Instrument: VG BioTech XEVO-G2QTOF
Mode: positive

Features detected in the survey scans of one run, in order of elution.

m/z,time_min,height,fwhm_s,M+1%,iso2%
151.074,6.89,2.2e2,7,-,-
588.333,6.89,2.1e2,8,-,-
565.222,6.89,1.2e2,9,-,-
996.508,6.93,4.5e2,8,-,-
530.305,6.93,4.2e2,9,-,-
533.340,6.93,3.7e2,9,-,-
634.331,6.93,2.2e2,9,-,-
274.623,6.93,2.2e2,11,-,-
292.615,6.93,2.1e2,7,-,-
283.108,6.93,1.5e2,9,-,-
217.195,6.96,1.4e2,6,-,-
169.974,6.96,1.2e2,11,-,-
158.155,6.98,3.9e2,4,-,-
483.236,6.98,3.1e2,3,-,-
171.103,6.98,2.2e2,9,-,-
158.004,6.99,1.7e2,6,-,-
309.188,6.99,1.6e2,7,-,-
287.240,6.99,1.4e2,8,-,-
185.154,6.99,1.3e2,6,-,-
90.503,7.00,1.9e2,6,-,-
223.064,7.00,1.5e2,3,-,-
517.346,7.01,3.0e2,6,-,-
980.518,7.01,2.8e2,3,-,-
407.306,7.01,2.0e2,5,-,-
269.226,7.01,1.9e2,4,-,-
959.575,7.02,3.0e2,4,-,-
405.278,7.02,2.1e2,4,-,-
399.231,7.02,2.0e2,6,-,-
435.264,7.03,5.5e2,6,-,-
514.319,7.03,2.2e2,5,-,-
418.254,7.03,1.7e2,5,-,-
301.174,7.03,1.7e2,3,-,-
183.139,7.03,1.4e2,6,-,-
426.310,7.03,1.3e2,7,-,-
490.312,7.03,1.2e2,5,-,-
443.326,7.06,1.6e2,5,-,-
525.232,7.07,3.7e2,4,-,-
224.164,7.07,3.6e2,6,-,-
163.039,7.07,2.4e2,6,-,-
186.962,7.07,1.7e2,4,-,-
431.222,7.07,1.3e2,3,-,-
495.252,7.07,1.2e2,8,-,-
158.962,7.07,5.2e2,10,-,-
493.241,7.07,2.6e2,3,-,-
567.220,7.07,1.7e2,3,-,-
130.967,7.07,1.7e2,12,-,-
123.082,7.07,1.5e2,6,-,-
533.329,7.07,1.5e2,4,-,-
148.061,7.07,1.2e2,6,-,-
511.244,7.08,2.7e2,6,-,-
502.282,7.08,2.6e2,5,-,-
111.522,7.08,2.0e2,6,-,-
186.956,7.08,1.9e2,3,-,-
271.239,7.08,1.2e2,2,-,-
487.263,7.08,2.0e2,2,-,-
214.090,7.08,1.3e2,4,-,-
113.101,7.08,1.2e2,6,-,-
467.239,7.09,2.8e2,4,-,-
487.271,7.09,2.5e2,13,-,-
546.295,7.09,2.4e2,3,-,-
529.262,7.09,2.2e2,4,-,-
147.931,7.09,1.3e2,3,-,-
295.225,7.09,1.3e2,5,-,-
449.234,7.09,4.6e2,4,46,-
451.249,7.09,3.8e2,2,-,-
470.259,7.09,2.2e2,2,-,-
472.276,7.10,5.2e2,2,27,-
249.167,7.10,2.6e2,5,-,-
454.260,7.10,2.6e2,3,-,-
269.190,7.10,1.5e2,4,-,-
111.519,7.11,1.5e2,2,-,-
447.226,7.11,1.3e2,6,-,-
149.929,7.11,1.3e2,5,-,-
311.202,7.12,7.1e2,5,-,-
977.566,7.12,6.1e2,3,51,-
305.126,7.12,3.2e2,3,-,-
1015.503,7.12,2.8e2,3,-,-
975.531,7.12,1.5e2,4,-,-
1015.536,7.13,2.9e2,4,-,-
530.323,7.13,2.6e2,6,-,-
529.241,7.13,2.3e2,3,-,-
187.099,7.13,2.2e2,4,-,-
975.546,7.13,2.0e2,5,96,-
287.198,7.13,1.5e2,3,-,-
523.217,7.13,1.5e2,6,-,-
417.247,7.14,2.5e2,7,-,-
158.000,7.14,2.1e2,4,-,-
151.075,7.14,1.8e2,6,-,-
327.192,7.14,1.3e2,5,-,-
485.257,7.15,7.3e2,3,-,-
534.336,7.15,4.7e2,7,-,-
436.246,7.15,4.6e2,3,-,-
488.297,7.15,4.2e2,3,-,-
149.133,7.15,1.8e2,4,-,-
506.309,7.16,6.4e2,6,-,-
534.345,7.16,5.9e2,6,-,-
977.555,7.16,5.4e2,3,-,-
509.240,7.16,2.6e2,5,-,-
507.303,7.16,2.0e2,3,-,-
507.323,7.16,1.8e2,3,-,-
975.559,7.16,1.8e2,4,-,-
1016.514,7.16,1.8e2,4,28,-
532.345,7.16,1.4e2,9,-,-
997.507,7.16,1.4e2,5,-,-
266.165,7.16,1.2e2,2,-,-
974.566,7.16,1.2e2,5,-,-
301.180,7.17,6.1e2,4,-,-
532.333,7.17,2.9e2,4,-,-
419.258,7.17,2.8e2,7,-,-
125.097,7.17,2.6e2,7,-,-
265.155,7.17,2.2e2,5,-,-
452.247,7.17,2.0e2,3,-,-
154.990,7.17,1.5e2,10,-,-
102.033,7.18,1.8e2,5,-,-
91.499,7.18,1.7e2,6,-,-
153.126,7.18,1.5e2,16,-,-
467.244,7.21,2.6e2,5,-,-
483.234,7.21,1.3e2,8,-,-
269.213,7.21,1.3e2,7,-,-
295.208,7.22,4.2e2,7,-,-
281.154,7.22,3.9e2,8,-,-
487.296,7.24,7.2e2,6,-,-
139.988,7.24,2.7e2,6,-,-
112.519,7.24,1.5e2,6,-,-
465.232,7.24,1.5e2,8,-,-
416.223,7.25,4.0e2,7,-,-
438.266,7.27,5.5e2,3,-,-
295.205,7.27,5.2e2,7,18,-
269.189,7.27,3.0e2,4,-,-
488.291,7.27,2.1e2,7,-,-
455.282,7.28,3.7e2,5,-,-
516.326,7.28,1.6e2,8,-,-
163.039,7.29,2.8e2,8,-,-
223.990,7.29,2.0e2,7,-,-
158.957,7.30,2.8e2,4,-,-
295.198,7.30,2.1e2,7,-,-
485.255,7.30,1.4e2,2,-,-
283.169,7.30,4.6e2,6,-,-
204.138,7.30,2.6e2,3,-,-
511.245,7.30,1.6e2,7,-,-
158.003,7.30,1.3e2,7,-,-
265.151,7.30,1.3e2,2,-,-
186.954,7.31,1.6e2,13,-,-
141.983,7.31,1.5e2,8,-,-
112.515,7.31,1.2e2,2,-,-
156.989,7.31,1.2e2,3,-,-
90.506,7.31,2.2e2,2,-,-
153.129,7.31,2.1e2,2,-,-
186.979,7.31,1.9e2,9,-,-
530.318,7.31,1.4e2,3,-,-
284.176,7.31,1.3e2,1,-,-
269.207,7.31,1.2e2,3,-,-
451.255,7.32,4.0e2,4,-,-
469.258,7.32,2.7e2,6,-,-
171.147,7.32,1.5e2,3,-,-
113.017,7.32,1.4e2,5,-,-
537.185,7.34,2.8e2,4,-,-
139.986,7.34,2.5e2,16,-,-
514.305,7.35,2.7e2,4,-,-
142.124,7.36,1.9e2,10,-,-
504.297,7.36,1.3e2,10,-,-
534.349,7.37,2.9e2,5,-,-
472.293,7.37,1.6e2,5,-,-
102.032,7.37,1.2e2,5,-,-
454.273,7.38,4.9e2,5,-,-
417.242,7.38,4.8e2,5,-,-
941.540,7.38,4.7e2,4,-,-
978.558,7.38,4.1e2,4,-,-
143.069,7.38,3.1e2,5,-,-
285.186,7.38,2.8e2,5,-,-
517.752,7.38,2.5e2,4,-,-
285.612,7.39,2.6e2,5,-,-
487.267,7.39,2.5e2,7,-,-
306.128,7.39,2.3e2,5,-,-
535.351,7.39,2.2e2,4,-,-
275.626,7.39,2.1e2,5,54,-
267.638,7.39,1.8e2,4,-,-
211.115,7.39,1.2e2,3,-,-
417.250,7.41,1.9e2,4,-,-
514.319,7.41,1.9e2,4,-,-
959.546,7.41,1.7e2,5,-,-
509.245,7.42,3.5e2,4,-,-
489.291,7.42,1.5e2,4,-,-
509.231,7.43,5.6e2,5,-,-
516.335,7.43,5.1e2,5,-,-
128.949,7.43,1.4e2,7,-,-
90.504,7.44,2.0e2,5,-,-
489.308,7.44,1.9e2,5,-,-
153.125,7.44,1.7e2,6,-,-
163.034,7.45,1.2e2,5,-,-
153.130,7.48,1.8e2,5,-,-
199.165,7.48,1.4e2,3,-,-
163.039,7.48,2.7e2,11,-,-
441.292,7.48,1.7e2,4,-,-
141.986,7.49,1.9e2,4,-,-
111.519,7.49,1.9e2,14,-,-
130.047,7.49,1.3e2,5,-,-
223.986,7.49,1.2e2,6,-,-
111.523,7.49,2.1e2,3,-,-
469.253,7.49,1.6e2,2,-,-
223.996,7.49,1.4e2,3,-,-
156.992,7.49,1.3e2,7,-,-
224.165,7.50,4.4e2,2,-,-
186.980,7.50,2.6e2,3,-,-
537.247,7.50,2.1e2,3,-,-
436.250,7.51,1.6e2,2,-,-
110.020,7.51,2.8e2,2,-,-
451.246,7.51,1.8e2,2,-,-
441.309,7.51,1.4e2,2,-,-
90.507,7.52,2.7e2,3,-,-
293.202,7.52,1.5e2,2,-,-
471.268,7.52,1.8e2,2,-,-
251.202,7.52,1.4e2,3,-,-
113.100,7.53,1.2e2,9,-,-
283.173,7.53,1.8e2,2,-,-
171.151,7.53,1.6e2,5,-,-
160.098,7.53,1.3e2,2,-,-
176.090,7.53,1.3e2,1,-,-
436.255,7.54,1.3e2,5,-,-
94.045,7.54,1.3e2,3,-,-
453.266,7.54,4.4e2,5,-,-
514.325,7.54,3.1e2,2,-,-
89.505,7.54,1.4e2,3,-,-
515.273,7.54,1.4e2,3,46,-
478.254,7.54,1.2e2,3,-,-
293.190,7.55,1.4e2,6,-,-
316.284,7.55,4.8e2,5,16,-
451.253,7.55,3.9e2,2,-,-
514.311,7.55,3.3e2,2,-,-
153.128,7.55,2.7e2,2,-,-
499.274,7.55,2.6e2,5,-,-
553.226,7.55,2.0e2,2,-,-
185.154,7.55,1.5e2,4,-,-
158.963,7.56,3.8e2,3,-,-
486.292,7.56,3.3e2,3,-,-
265.157,7.56,3.0e2,6,-,-
306.615,7.56,2.8e2,3,-,-
141.983,7.56,1.4e2,2,-,-
532.312,7.56,6.9e2,4,-,-
553.238,7.56,4.2e2,3,-,-
486.281,7.56,2.6e2,4,-,-
480.257,7.56,1.9e2,4,-,-
283.167,7.56,1.7e2,4,-,-
531.314,7.56,1.6e2,5,-,-
327.129,7.57,2.8e2,4,-,-
148.061,7.57,1.7e2,3,-,-
190.960,7.57,1.4e2,4,-,-
507.222,7.57,2.8e2,3,-,-
469.256,7.57,2.7e2,4,-,-
533.324,7.57,2.2e2,3,-,-
515.313,7.57,1.6e2,8,-,-
149.927,7.57,1.4e2,5,-,-
516.320,7.57,1.3e2,2,-,-
267.175,7.58,5.2e2,5,-,-
479.267,7.58,3.4e2,3,-,-
306.620,7.58,3.4e2,6,-,-
327.632,7.58,2.2e2,3,-,-
478.263,7.58,1.6e2,2,-,-
327.133,7.59,2.6e2,3,-,-
130.051,7.59,1.4e2,3,-,-
532.298,7.59,3.1e2,4,-,-
479.252,7.59,2.7e2,4,-,-
328.129,7.59,1.8e2,4,-,-
491.297,7.60,1.2e2,5,-,-
717.387,7.61,2.8e2,2,-,-
163.037,7.61,2.1e2,4,-,-
158.004,7.61,1.8e2,4,-,-
111.521,7.64,7.3e2,3,-,-
186.979,7.64,6.9e2,3,-,-
140.995,7.64,4.5e2,4,-,-
156.991,7.64,4.1e2,4,-,-
90.504,7.64,4.0e2,4,-,-
110.019,7.64,3.9e2,4,-,-
91.503,7.64,3.9e2,4,-,-
223.987,7.64,3.8e2,3,-,-
128.953,7.64,3.8e2,5,-,-
141.983,7.64,3.5e2,5,-,-
112.519,7.64,3.4e2,4,-,-
417.251,7.64,3.3e2,6,-,-
142.121,7.64,2.3e2,7,-,-
130.048,7.64,1.7e2,3,-,-
143.959,7.64,1.5e2,4,-,-
128.106,7.64,1.4e2,4,-,-
307.115,7.64,1.4e2,5,-,-
453.261,7.65,5.6e2,5,45,-
502.318,7.65,1.2e2,3,-,-
517.334,7.66,3.0e2,5,-,-
453.252,7.66,1.7e2,5,-,-
417.243,7.67,7.0e2,5,-,-
453.268,7.67,4.1e2,8,-,-
265.159,7.67,2.7e2,3,-,-
490.310,7.67,1.9e2,2,-,-
451.249,7.68,5.7e2,3,-,-
417.238,7.68,2.8e2,5,-,-
269.210,7.68,1.2e2,3,-,-
293.193,7.68,1.8e2,5,-,-
147.930,7.68,1.8e2,5,-,-
172.171,7.69,6.7e2,3,-,-
110.023,7.69,1.6e2,2,-,-
113.103,7.69,1.3e2,3,-,-
453.246,7.70,2.4e2,5,-,-
510.243,7.70,2.1e2,3,-,-
507.215,7.70,1.7e2,3,-,-
283.173,7.70,1.2e2,3,-,-
181.152,7.70,1.3e2,3,-,-
511.200,7.71,3.5e2,4,-,-
469.250,7.71,2.4e2,2,-,-
489.294,7.71,2.3e2,3,-,-
251.198,7.71,2.2e2,4,-,-
223.991,7.71,1.4e2,9,-,-
510.226,7.71,1.4e2,2,-,-
472.276,7.71,1.7e2,2,-,-
190.957,7.71,1.6e2,1,-,-
224.165,7.72,4.1e2,13,-,-
471.283,7.72,3.4e2,2,36,-
516.339,7.72,3.2e2,3,-,-
454.255,7.72,1.2e2,3,-,-
102.032,7.72,1.3e2,7,-,-
110.019,7.73,3.7e2,2,-,-
267.174,7.73,6.2e2,2,-,-
197.153,7.73,1.6e2,4,-,-
153.127,7.73,1.5e2,4,-,-
156.987,7.73,1.3e2,6,-,-
268.181,7.73,2.2e2,1,-,-
188.958,7.74,1.4e2,7,-,-
169.086,7.74,3.5e2,9,-,-
453.261,7.75,5.4e2,5,-,-
488.289,7.75,1.8e2,2,-,-
469.257,7.76,5.6e2,6,-,-
311.200,7.76,3.3e2,5,-,-
139.987,7.76,2.9e2,5,-,-
267.175,7.76,6.9e2,4,-,-
469.264,7.76,4.4e2,6,48,-
525.225,7.76,2.7e2,5,38,-
509.235,7.76,2.4e2,2,-,-
293.190,7.76,2.0e2,3,-,-
274.599,7.76,1.9e2,2,-,-
265.158,7.76,1.7e2,5,-,-
269.211,7.76,1.5e2,4,-,-
211.170,7.76,1.2e2,5,-,-
130.052,7.77,1.4e2,6,-,-
532.329,7.79,1.4e2,5,-,-
160.097,7.80,1.8e2,6,-,-
195.993,7.80,1.2e2,5,-,-
281.239,7.80,1.5e2,5,-,-
128.950,7.80,1.3e2,6,-,-
169.088,7.81,2.1e2,2,-,-
163.148,7.81,1.3e2,5,-,-
251.195,7.81,1.2e2,4,-,-
130.966,7.81,5.8e2,1,-,-
186.956,7.81,5.7e2,2,-,-
186.980,7.81,2.2e2,4,-,-
128.948,7.81,1.9e2,3,-,-
147.933,7.81,1.8e2,2,-,-
171.146,7.81,1.5e2,4,-,-
171.990,7.81,1.4e2,2,-,-
131.533,7.81,1.4e2,5,-,-
111.520,7.82,3.6e2,4,-,-
90.505,7.82,3.6e2,4,-,-
267.178,7.82,3.1e2,2,-,-
449.109,7.82,1.4e2,2,-,-
199.172,7.82,1.3e2,3,-,-
267.170,7.83,2.4e2,1,-,-
151.077,7.83,1.3e2,1,-,-
213.184,7.84,1.4e2,2,-,-
433.225,7.84,1.3e2,2,-,-
295.234,7.84,1.3e2,2,-,-
153.130,7.84,1.2e2,3,-,-
163.038,7.84,2.1e2,1,-,-
186.978,7.84,1.6e2,6,-,-
186.984,7.84,1.4e2,5,-,-
160.097,7.84,1.4e2,1,-,-
128.108,7.85,1.7e2,4,-,-
112.522,7.85,1.7e2,2,-,-
113.019,7.85,1.6e2,4,-,-
181.160,7.85,1.4e2,1,-,-
223.989,7.86,1.9e2,2,-,-
130.049,7.86,2.0e2,2,-,-
94.045,7.86,1.5e2,4,-,-
149.931,7.86,1.5e2,2,-,-
433.243,7.87,5.9e2,1,-,-
184.986,7.87,4.2e2,13,-,-
451.242,7.87,4.9e2,3,-,-
199.169,7.87,2.4e2,1,-,-
435.254,7.87,1.8e2,3,-,-
190.960,7.87,1.8e2,1,-,-
225.185,7.87,1.5e2,4,-,-
434.235,7.88,2.1e2,2,-,-
91.505,7.88,1.7e2,4,-,-
156.990,7.88,1.3e2,3,-,-
91.502,7.88,4.0e2,2,-,-
110.019,7.88,2.8e2,4,-,-
469.254,7.88,1.5e2,2,-,-
415.225,7.88,2.9e2,3,-,-
532.320,7.88,2.1e2,3,-,-
225.170,7.88,1.3e2,1,-,-
525.231,7.89,3.2e2,2,-,-
283.606,7.89,2.6e2,3,-,-
167.143,7.89,1.4e2,1,-,-
112.518,7.89,1.6e2,2,-,-
